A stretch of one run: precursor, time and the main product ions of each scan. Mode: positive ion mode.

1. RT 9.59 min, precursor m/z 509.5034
509.500: 1000;
282.280: 668;
254.246: 632;
271.274: 407;
283.285: 231;
299.311: 198;
253.261: 173;
226.208: 164;
255.253: 152;
281.291: 146;
343.219: 125;
327.340: 115;
282.248: 112;
137.058: 103;
506.265: 103;
306.907: 100;
271.232: 88;
190.905: 85;
211.200: 85;
226.950: 85;
167.057: 82;
263.126: 79

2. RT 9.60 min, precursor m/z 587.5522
587.549: 1000;
584.398: 114;
553.422: 91;
584.473: 89;
299.139: 87;
254.960: 80;
585.433: 76;
408.718: 70;
532.078: 66;
387.123: 61;
451.159: 61;
233.223: 59;
584.538: 57;
585.284: 57;
255.797: 55;
268.266: 55;
379.129: 53;
231.050: 51;
163.151: 49;
317.222: 49;
554.422: 49;
584.718: 49

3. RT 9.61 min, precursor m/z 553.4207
550.629: 1000;
551.635: 590;
553.422: 270;
325.211: 200;
298.351: 133;
273.176: 115;
326.218: 47;
297.332: 25;
80.949: 24;
407.438: 23;
549.878: 22;
90.981: 21;
296.331: 21

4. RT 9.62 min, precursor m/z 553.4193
550.629: 1000;
551.631: 526;
553.422: 189;
298.345: 119;
325.215: 97;
273.181: 72;
550.571: 60;
299.352: 38;
226.948: 26;
551.429: 26;
82.943: 22;
551.352: 22

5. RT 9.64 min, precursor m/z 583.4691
583.467: 1000;
580.440: 74;
303.224: 61;
581.473: 54;
300.196: 46;
226.948: 41;
581.280: 38;
195.974: 32;
299.140: 31;
90.982: 28;
581.334: 26;
559.397: 21;
327.213: 19;
208.910: 18;
356.245: 18;
248.027: 18;
445.179: 18;
286.905: 17;
184.881: 16;
343.015: 16;
507.927: 16;
194.108: 16

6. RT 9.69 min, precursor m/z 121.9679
121.967: 1000;
122.096: 152;
121.071: 63;
122.068: 53

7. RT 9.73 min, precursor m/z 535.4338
264.270: 1000;
520.512: 458;
535.439: 215;
282.280: 166;
521.514: 81;
265.274: 69;
252.268: 64;
236.239: 57;
502.503: 47

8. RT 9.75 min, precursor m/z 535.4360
264.269: 1000;
520.508: 384;
282.278: 147;
252.271: 113;
265.273: 111;
502.499: 67;
236.238: 57;
521.512: 57;
535.436: 47;
283.281: 24;
490.501: 21

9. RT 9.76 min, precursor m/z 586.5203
583.468: 1000;
304.266: 755;
583.373: 395;
584.557: 395;
584.478: 370;
583.877: 330;
305.266: 250;
560.359: 225;
583.269: 195;
584.282: 195;
138.072: 175;
211.074: 175;
584.397: 165;
226.918: 160;
369.760: 160;
554.377: 155;
304.993: 150;
584.078: 145;
235.166: 140;
81.029: 135;
286.741: 135;
338.234: 130

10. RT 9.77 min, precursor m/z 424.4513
424.451: 1000;
90.977: 182;
408.381: 105;
200.204: 51;
225.748: 47;
292.063: 46;
415.657: 42;
422.233: 42;
218.917: 40;
146.982: 39;
239.150: 37;
355.128: 37;
254.047: 35;
311.873: 34;
310.952: 32;
150.030: 29;
256.127: 27;
275.107: 27

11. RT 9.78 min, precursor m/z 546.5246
264.268: 1000;
298.350: 583;
546.519: 566;
282.277: 296;
528.512: 180;
305.868: 176;
431.887: 172;
221.137: 150;
265.274: 146;
478.960: 142;
213.035: 129;
525.807: 124;
543.383: 124;
81.068: 112;
211.204: 112;
170.961: 94;
300.113: 94;
505.006: 94;
536.818: 94;
336.980: 90;
342.400: 90;
543.282: 86

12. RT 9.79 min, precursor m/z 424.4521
424.452: 1000;
226.954: 178;
191.012: 161;
200.205: 141;
309.162: 125;
400.822: 118;
296.999: 105;
85.030: 99;
90.978: 95;
357.153: 95;
363.236: 92;
408.332: 92;
291.116: 89;
125.015: 86;
158.962: 76;
181.088: 76;
229.232: 76;
296.858: 69;
384.148: 69;
228.229: 66;
232.906: 62;
183.904: 59

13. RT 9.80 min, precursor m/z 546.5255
264.270: 1000;
298.349: 952;
546.532: 750;
245.098: 607;
272.973: 488;
223.082: 405;
251.237: 357;
265.270: 345;
295.893: 345;
191.031: 333;
226.884: 310;
265.107: 286;
311.011: 286;
399.144: 286;
415.859: 286;
544.442: 286;
544.523: 286;
128.954: 274;
243.944: 274;
262.249: 262;
273.176: 262;
152.008: 250

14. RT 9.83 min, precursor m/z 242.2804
242.284: 1000;
85.101: 162;
107.966: 71;
216.162: 71;
145.091: 61;
186.093: 61;
183.104: 53;
158.964: 51;
225.112: 51

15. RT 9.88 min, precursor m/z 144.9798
121.966: 1000;
144.983: 288;
131.962: 121;
123.967: 53

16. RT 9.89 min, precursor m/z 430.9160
226.952: 1000;
158.962: 439;
429.279: 299;
429.375: 231;
429.328: 211;
90.978: 152;
428.301: 99;
186.093: 90;
278.992: 85;
183.037: 82;
293.052: 76;
193.908: 73;
136.000: 68;
290.101: 68;
346.281: 68;
137.095: 65;
216.922: 62;
228.912: 62;
261.068: 62;
373.308: 62;
428.151: 62;
109.098: 59

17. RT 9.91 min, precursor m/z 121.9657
121.968: 1000;
82.065: 78;
95.061: 72;
94.064: 70

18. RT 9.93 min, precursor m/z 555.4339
555.439: 1000;
552.642: 596;
553.855: 239;
553.354: 193;
273.182: 172;
327.223: 148;
551.633: 148;
553.643: 139;
101.069: 128;
158.968: 107;
294.945: 104;
369.262: 100;
242.280: 79;
552.586: 70;
123.031: 67;
151.013: 65;
552.822: 65;
301.213: 63;
552.324: 63;
553.570: 63;
257.992: 60;
272.969: 60

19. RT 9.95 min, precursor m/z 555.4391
555.439: 1000;
552.630: 281;
327.227: 178;
553.853: 175;
273.184: 171;
553.341: 105;
328.227: 72;
90.976: 68;
216.922: 62;
226.949: 52;
337.111: 50;
301.217: 49;
115.080: 45;
252.087: 43;
274.178: 42;
551.660: 40;
165.041: 39;
83.080: 37;
400.159: 37;
423.777: 37;
552.413: 37;
145.090: 35

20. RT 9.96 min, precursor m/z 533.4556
533.452: 1000;
226.952: 768;
90.974: 163;
531.384: 145;
158.971: 143;
531.481: 121;
530.348: 89;
468.970: 67;
531.437: 67;
346.198: 63;
531.307: 63;
300.981: 59;
148.012: 56;
226.915: 54;
228.949: 52;
531.848: 52;
486.916: 50;
487.201: 50;
227.019: 48;
123.045: 46;
305.024: 46;
233.029: 45

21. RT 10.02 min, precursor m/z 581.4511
581.453: 1000;
327.227: 222;
299.198: 211;
325.210: 81;
327.283: 43;
578.658: 36;
301.213: 33;
300.205: 32;
579.297: 31;
245.234: 28;
309.281: 27;
328.234: 24;
579.341: 23;
323.220: 21;
327.022: 19;
394.052: 19;
515.008: 19;
163.149: 18;
579.690: 17;
265.280: 16;
310.288: 16;
95.084: 15

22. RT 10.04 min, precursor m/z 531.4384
531.439: 1000;
226.950: 261;
99.118: 73;
529.535: 73;
232.878: 65;
191.034: 53;
354.212: 51;
387.379: 48;
167.070: 46;
466.962: 44;
116.970: 43;
284.964: 43;
528.358: 43;
283.261: 41;
299.121: 41;
331.261: 41;
529.455: 41;
147.116: 39;
158.962: 39;
283.116: 39;
125.062: 38;
192.063: 38

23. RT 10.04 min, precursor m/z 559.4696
559.475: 1000;
557.502: 222;
158.966: 129;
557.373: 117;
90.981: 100;
358.857: 89;
556.439: 89;
263.228: 86;
557.445: 86;
511.190: 84;
420.741: 82;
117.093: 73;
401.231: 71;
515.563: 69;
87.040: 67;
327.240: 67;
287.986: 64;
125.102: 60;
209.077: 58;
127.152: 55;
178.095: 55;
393.045: 55

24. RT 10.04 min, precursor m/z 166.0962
124.088: 1000;
166.098: 805;
125.089: 160;
124.069: 141;
148.092: 88;
109.073: 45;
107.060: 43;
83.060: 41;
138.101: 41;
123.057: 37

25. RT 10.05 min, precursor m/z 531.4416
531.436: 1000;
226.951: 265;
158.964: 126;
529.346: 106;
397.027: 91;
168.997: 81;
331.225: 73;
506.981: 73;
99.043: 71;
464.979: 71;
338.196: 68;
404.325: 66;
200.948: 63;
90.958: 61;
308.669: 61;
193.076: 51;
407.014: 51;
424.949: 48;
529.538: 48;
443.317: 45;
174.996: 43;
316.803: 43

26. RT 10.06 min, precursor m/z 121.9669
121.965: 1000;
95.541: 126

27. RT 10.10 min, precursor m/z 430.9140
226.951: 1000;
429.307: 414;
90.975: 363;
158.965: 363;
428.304: 237;
294.951: 150;
346.285: 87;
137.060: 84;
187.108: 84;
128.928: 81;
271.115: 78;
362.939: 78;
195.969: 75;
359.339: 66;
355.755: 63;
422.469: 63;
322.143: 60;
365.138: 60;
227.953: 54;
201.075: 51;
273.098: 51;
301.170: 51

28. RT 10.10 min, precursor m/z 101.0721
101.070: 1000;
83.085: 107

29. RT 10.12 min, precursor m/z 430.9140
226.952: 1000;
158.965: 232;
429.286: 166;
429.315: 104;
226.917: 99;
382.762: 81;
228.958: 72;
429.369: 70;
90.977: 61;
428.313: 61;
429.014: 59;
197.026: 58;
193.090: 50;
263.173: 45;
385.323: 45;
406.943: 43;
375.294: 41;
161.021: 40;
253.190: 40;
259.004: 38;
317.195: 38;
200.078: 36

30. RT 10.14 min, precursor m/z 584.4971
581.448: 1000;
325.211: 691;
582.459: 558;
301.213: 425;
584.503: 407;
582.362: 150;
302.217: 111;
326.223: 102;
581.329: 73;
582.870: 72;
303.226: 69;
582.273: 53;
263.962: 52;
299.164: 52;
135.119: 50;
399.940: 49;
190.896: 48;
581.395: 48;
581.564: 48;
177.087: 43;
437.886: 43;
397.011: 42

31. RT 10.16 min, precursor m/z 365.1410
365.141: 1000;
90.977: 600;
226.954: 550;
158.963: 277;
227.038: 117;
110.060: 103;
181.082: 103;
228.987: 103;
170.032: 97;
225.074: 93;
122.955: 90;
91.976: 80;
159.960: 70;
193.084: 70;
249.102: 70;
198.979: 67;
221.122: 67;
280.033: 67;
322.947: 63;
237.112: 53;
363.151: 53;
363.251: 53

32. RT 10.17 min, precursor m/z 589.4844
586.490: 1000;
587.548: 576;
589.480: 432;
587.500: 384;
307.282: 79;
81.070: 68;
310.320: 63;
586.423: 61;
585.465: 60;
209.125: 57;
542.991: 57;
123.119: 55;
308.268: 52;
586.371: 52;
352.901: 50;
546.001: 49;
292.018: 47;
97.102: 46;
307.259: 46;
158.959: 44;
547.005: 44;
587.410: 42

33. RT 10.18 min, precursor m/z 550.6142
298.347: 1000;
548.344: 234;
299.350: 197;
82.944: 172;
158.965: 152;
170.143: 152;
434.264: 152;
494.288: 139;
529.781: 139;
269.067: 127;
535.832: 127;
327.138: 123;
471.776: 123;
547.341: 123;
310.176: 115;
231.062: 107;
338.909: 107;
482.982: 102;
507.056: 102;
547.303: 102;
546.942: 98;
164.082: 94

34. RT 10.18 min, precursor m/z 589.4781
587.551: 1000;
586.489: 739;
589.478: 471;
587.489: 185;
587.428: 124;
184.893: 81;
573.468: 81;
215.154: 73;
586.416: 69;
393.022: 67;
384.969: 65;
306.277: 63;
153.162: 61;
423.421: 61;
449.026: 59;
586.975: 57;
549.521: 55;
555.872: 55;
337.102: 53;
471.215: 53;
493.009: 53;
140.066: 51

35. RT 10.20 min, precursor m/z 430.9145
226.952: 1000;
158.964: 219;
429.289: 175;
90.978: 127;
294.940: 70;
216.923: 55;
226.918: 48;
362.917: 48;
190.032: 42;
198.976: 42;
429.327: 42;
163.070: 41;
181.087: 39;
383.251: 39;
429.231: 39;
97.066: 36;
321.165: 36;
158.945: 33;
175.157: 33;
283.915: 32;
277.187: 31;
95.084: 29

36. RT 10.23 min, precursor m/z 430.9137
226.953: 1000;
158.962: 221;
90.976: 183;
429.283: 143;
428.296: 133;
429.260: 109;
429.377: 93;
428.359: 88;
209.073: 79;
362.934: 71;
229.039: 62;
123.081: 60;
324.206: 57;
428.328: 57;
227.948: 55;
132.081: 50;
274.972: 50;
363.873: 48;
181.003: 45;
345.241: 45;
428.970: 45;
363.198: 43

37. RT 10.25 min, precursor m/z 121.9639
121.965: 1000;
82.063: 191

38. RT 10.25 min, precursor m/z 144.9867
121.967: 1000;
131.963: 107;
123.966: 74;
122.967: 30

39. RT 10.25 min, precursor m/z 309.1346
309.134: 1000;
307.184: 151;
269.945: 105;
137.061: 92;
132.990: 86;
237.014: 77;
240.972: 77;
153.055: 71;
207.069: 71;
100.074: 65;
179.071: 65;
277.135: 65;
253.107: 49

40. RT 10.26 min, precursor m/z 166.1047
124.087: 1000;
149.087: 74;
125.084: 56;
149.064: 36;
81.041: 32;
104.990: 32;
124.039: 32;
125.064: 29;
148.076: 25;
82.013: 23;
120.074: 23;
126.015: 23;
124.120: 21

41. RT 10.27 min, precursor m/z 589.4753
589.481: 1000;
587.547: 672;
587.459: 100;
587.384: 64;
162.986: 62;
237.054: 62;
586.553: 62;
377.259: 60;
326.988: 55;
586.499: 55;
554.542: 51;
587.874: 51;
521.441: 49;
322.271: 47;
323.259: 47;
398.847: 47;
308.292: 45;
563.360: 45;
129.987: 43;
173.066: 43;
295.150: 43;
219.093: 40

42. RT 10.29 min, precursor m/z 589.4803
589.480: 1000;
587.548: 573;
587.495: 140;
587.427: 43;
519.226: 40;
90.981: 34;
547.013: 34;
352.898: 33;
147.998: 32;
259.132: 30;
278.929: 30;
522.949: 30;
542.887: 29;
148.985: 27;
197.075: 27;
279.121: 27;
586.486: 27;
273.074: 25;
290.191: 25;
312.347: 25;
285.240: 24;
304.251: 23

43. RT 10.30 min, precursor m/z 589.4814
589.482: 1000;
587.547: 928;
587.507: 494;
587.271: 86;
279.243: 70;
556.243: 68;
147.016: 58;
158.960: 54;
178.968: 54;
321.275: 54;
161.016: 52;
209.077: 52;
318.101: 52;
405.315: 52;
464.025: 52;
586.988: 52;
167.043: 48;
452.846: 48;
235.969: 46;
385.188: 46;
466.907: 46;
542.959: 46

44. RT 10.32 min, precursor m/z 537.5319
282.280: 1000;
537.539: 183;
283.282: 159;
281.289: 97;
282.246: 81;
284.295: 68;
299.304: 66;
257.043: 61;
90.978: 58;
300.306: 58;
331.185: 56;
264.270: 46;
133.988: 44;
288.747: 44;
255.133: 42;
191.010: 41;
192.079: 41;
223.092: 41;
463.227: 41;
310.311: 39;
472.898: 39;
303.310: 37

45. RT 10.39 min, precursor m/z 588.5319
588.530: 1000;
585.474: 113;
454.043: 82;
111.053: 80;
305.249: 75;
371.246: 70;
586.926: 70;
308.290: 67;
381.959: 60;
450.327: 60;
556.549: 60;
369.298: 58;
93.063: 55;
370.029: 55;
234.014: 53;
264.272: 53;
331.949: 53;
315.201: 51;
347.258: 51;
544.041: 51;
393.170: 48;
493.234: 48

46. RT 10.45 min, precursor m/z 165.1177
124.088: 1000;
124.066: 101;
119.973: 92;
83.060: 69;
126.074: 65;
123.081: 54;
125.070: 52;
148.085: 52;
147.093: 37

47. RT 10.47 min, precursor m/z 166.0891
124.087: 1000;
125.071: 187;
84.048: 88;
123.096: 84;
125.090: 79;
122.086: 64;
83.063: 59;
148.083: 48;
126.130: 42;
138.065: 37

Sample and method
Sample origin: Homo sapiens
Acquired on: impact
Preparation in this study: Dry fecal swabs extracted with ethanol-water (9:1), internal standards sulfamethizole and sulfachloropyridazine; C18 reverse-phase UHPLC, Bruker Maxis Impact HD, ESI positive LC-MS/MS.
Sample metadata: method: C18 reverse phase, ESI positive, Maxis Impact HD; material: feces; extract: ethanol-water (9:1); clinical group: healthy; time: day 2
Dataset: Malawi Legume Study
